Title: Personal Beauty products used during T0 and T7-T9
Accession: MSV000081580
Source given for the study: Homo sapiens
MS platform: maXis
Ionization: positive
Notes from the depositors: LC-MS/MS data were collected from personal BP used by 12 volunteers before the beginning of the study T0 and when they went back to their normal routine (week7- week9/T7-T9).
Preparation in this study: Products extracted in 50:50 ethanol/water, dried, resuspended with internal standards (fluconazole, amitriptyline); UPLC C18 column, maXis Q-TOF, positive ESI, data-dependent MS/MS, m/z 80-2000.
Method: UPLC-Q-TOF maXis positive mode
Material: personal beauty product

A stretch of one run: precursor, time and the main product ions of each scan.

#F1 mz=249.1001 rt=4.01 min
157.124=100 | 249.101=39 | 234.898=37 | 206.962=35 | 101.061=34 | 129.056=34 | 189.112=34 | 171.103=33 | 197.118=33 | 231.160=32 |
167.079=31 | 233.165=29 | 105.063=28 | 239.115=28 | 221.100=27 | 153.099=25 | 247.131=25 | 242.076=23 | 233.077=22 | 157.142=21 |
208.073=21 | 165.060=19 | 185.082=16 | 203.085=16 | 125.093=14

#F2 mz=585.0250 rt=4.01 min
124.083=100 | 541.542=64 | 131.071=61 | 413.056=55 | 519.002=53 | 563.052=53 | 395.486=51 | 89.064=49 | 474.281=48 | 359.245=45 |
531.609=45 | 391.043=44 | 133.086=42 | 296.194=42 | 183.040=41 | 443.311=41 | 245.101=41 | 437.159=41 | 253.133=40 | 289.154=39 |
564.561=38 | 222.136=37 | 393.212=36 | 541.080=36 | 442.332=35 | 490.972=33 | 268.891=32 | 297.232=32

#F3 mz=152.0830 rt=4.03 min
111.018=100 | 113.957=85 | 111.116=84 | 135.100=62 | 137.055=62 | 98.966=38

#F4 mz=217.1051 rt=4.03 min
217.103=100 | 184.091=63 | 162.078=57 | 157.100=55 | 193.949=55 | 145.070=54 | 196.100=51 | 118.086=47 | 153.072=45 | 194.947=45 |
155.115=41 | 192.973=40 | 175.980=39 | 130.996=37 | 199.174=36 | 212.999=36 | 194.977=30 | 191.110=28 | 163.076=25 | 205.130=25 |
176.933=24 | 196.178=24 | 195.905=17 | 84.976=16

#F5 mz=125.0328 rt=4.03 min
89.940=100 | 125.033=62

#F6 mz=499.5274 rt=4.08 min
133.086=100 | 177.113=91 | 178.120=69 | 142.090=67 | 359.690=62 | 274.175=61 | 166.083=60 | 190.086=56 | 443.056=56 | 210.112=54 |
102.067=53 | 124.077=51 | 221.120=50 | 221.139=50 | 146.094=50 | 199.121=50 | 322.071=49 | 494.285=48 | 86.958=47 | 104.045=47 |
234.828=47 | 212.127=46 | 253.146=45 | 321.109=45 | 196.083=43 | 235.810=43 | 243.147=43 | 211.043=42

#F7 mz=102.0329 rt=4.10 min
97.028=100 | 88.023=62 | 79.016=54 | 100.029=34 | 80.015=24 | 84.959=23 | 91.010=9

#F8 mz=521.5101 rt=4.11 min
133.085=100 | 279.820=41 | 124.083=40 | 80.055=38 | 155.105=38 | 512.537=37 | 144.078=36 | 235.795=35 | 247.131=34 | 317.694=34 |
111.073=34 | 84.888=33 | 155.086=31 | 233.128=31 | 342.916=29 | 339.219=29 | 89.058=28 | 252.984=28 | 447.238=28 | 279.162=27 |
309.156=26 | 188.103=25 | 254.141=25 | 131.071=25 | 459.291=25 | 307.966=24 | 134.088=23 | 151.057=23

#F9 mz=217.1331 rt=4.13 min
162.075=100 | 141.000=98 | 95.083=48 | 176.035=46 | 195.116=45 | 174.955=43 | 177.018=42 | 151.038=39 | 105.033=38 | 153.018=37 |
193.987=30

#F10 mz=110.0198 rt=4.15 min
99.010=100 | 88.025=81 | 79.015=78 | 95.991=72 | 87.001=70 | 96.009=64 | 83.050=60 | 89.022=58

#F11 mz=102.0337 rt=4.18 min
99.528=100 | 81.518=53 | 88.025=38

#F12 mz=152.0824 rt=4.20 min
113.019=100 | 135.102=94 | 109.060=89 | 91.052=77 | 130.019=69 | 107.049=58
